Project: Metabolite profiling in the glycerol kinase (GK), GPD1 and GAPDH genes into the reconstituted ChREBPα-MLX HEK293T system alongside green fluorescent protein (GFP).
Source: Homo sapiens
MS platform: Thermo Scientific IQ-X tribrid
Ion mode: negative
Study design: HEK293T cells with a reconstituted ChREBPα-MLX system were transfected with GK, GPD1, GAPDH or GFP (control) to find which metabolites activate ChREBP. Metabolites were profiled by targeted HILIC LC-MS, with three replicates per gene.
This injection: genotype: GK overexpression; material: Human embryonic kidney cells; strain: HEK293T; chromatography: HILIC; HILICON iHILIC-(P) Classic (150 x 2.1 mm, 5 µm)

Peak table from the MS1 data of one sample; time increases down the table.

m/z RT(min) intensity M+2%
627.253 7.44 8.1e4 -
217.119 7.44 7.5e4 -
293.099 7.44 6.0e4 -
409.105 7.44 4.5e4 -
324.093 7.44 3.2e4 -
381.110 7.44 2.8e4 -
277.037 7.44 2.4e4 -
173.057 7.44 1.8e4 -
299.101 7.46 1.7e5 -
226.048 7.46 1.1e5 -
428.109 7.46 9.8e4 -
125.001 7.46 6.9e4 -
368.088 7.46 6.5e4 -
603.158 7.46 6.3e4 -
694.248 7.46 5.1e4 -
152.996 7.46 4.6e4 -
230.019 7.46 1.9e4 -
181.027 7.46 1.8e4 -
442.125 7.46 1.7e4 -
213.017 7.46 1.3e4 -
820.281 7.49 5.3e4 -
384.154 7.49 3.4e4 -
115.004 7.51 1.6e5 -
135.541 7.51 1.4e5 -
257.078 7.51 8.0e4 -
255.233 7.51 6.1e4 -
145.051 7.51 5.8e4 -
316.116 7.51 5.4e4 -
91.030 7.51 3.8e4 -
188.962 7.51 3.1e4 -
171.078 7.51 2.9e4 -
148.040 7.51 2.5e4 -
93.035 7.51 2.3e4 -
84.009 7.51 2.2e4 -
143.071 7.51 2.1e4 -
274.104 7.51 1.9e4 -
166.532 7.51 1.8e4 -
137.024 7.51 1.6e4 -
133.014 7.51 1.6e4 -
157.123 7.51 1.4e4 -
